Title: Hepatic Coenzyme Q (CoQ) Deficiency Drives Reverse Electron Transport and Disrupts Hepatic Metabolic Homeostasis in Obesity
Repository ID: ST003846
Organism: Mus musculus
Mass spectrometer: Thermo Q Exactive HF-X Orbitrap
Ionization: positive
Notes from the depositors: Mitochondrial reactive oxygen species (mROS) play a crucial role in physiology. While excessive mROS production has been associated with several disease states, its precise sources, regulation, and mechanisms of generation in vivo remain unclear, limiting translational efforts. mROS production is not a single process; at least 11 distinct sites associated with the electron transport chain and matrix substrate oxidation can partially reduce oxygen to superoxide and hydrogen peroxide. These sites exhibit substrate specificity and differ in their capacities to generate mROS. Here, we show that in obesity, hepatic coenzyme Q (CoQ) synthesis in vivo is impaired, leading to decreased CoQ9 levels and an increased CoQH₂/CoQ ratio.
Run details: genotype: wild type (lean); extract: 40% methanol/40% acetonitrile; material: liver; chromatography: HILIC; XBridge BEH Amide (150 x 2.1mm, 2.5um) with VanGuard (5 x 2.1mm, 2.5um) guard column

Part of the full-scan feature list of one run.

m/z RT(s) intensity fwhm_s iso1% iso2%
222.111 80 8.2e5 14 - -
104.107 80 3.5e5 4 - -
97.992 80 2.8e5 18 - -
236.084 80 2.6e5 13 - -
181.029 81 7.3e6 16 5 1
158.013 81 1.6e6 20 - -
297.991 81 9.5e5 11 9 -
256.965 81 7.6e5 11 - -
349.183 81 4.3e5 14 - -
441.214 81 3.1e5 15 25 -
255.981 81 2.8e5 9 - -
140.002 82 1.9e7 16 4 1
98.976 82 3.6e6 14 2 -
200.023 82 2.5e6 14 6 -
180.979 82 2.3e6 12 - -
260.081 82 2.1e6 17 13 30
261.131 82 1.5e6 27 14 -
283.175 82 1.2e6 20 17 -
305.157 82 1.1e6 17 14 -
300.202 82 9.9e5 22 - -
344.228 82 8.8e5 16 - -
158.997 82 8.0e5 14 - -
246.066 82 5.6e5 15 - -
338.968 82 5.5e5 11 11 -
503.136 82 5.4e5 19 - -
199.001 82 3.6e5 26 - -
388.254 82 3.6e5 15 - -
143.995 82 3.5e5 19 - -
165.051 82 3.4e5 16 - -
327.201 82 3.2e5 19 20 -
222.005 82 2.9e5 21 - -
218.034 82 2.6e5 17 - -
124.025 82 2.6e5 14 - -
398.762 82 2.4e5 16 50 -
221.050 83 3.1e5 13 - -
904.591 85 3.3e5 21 42 -
505.134 85 2.7e5 22 - -
262.982 89 9.2e5 22 - -
104.993 89 7.0e5 11 - -
520.125 89 2.6e5 18 - -
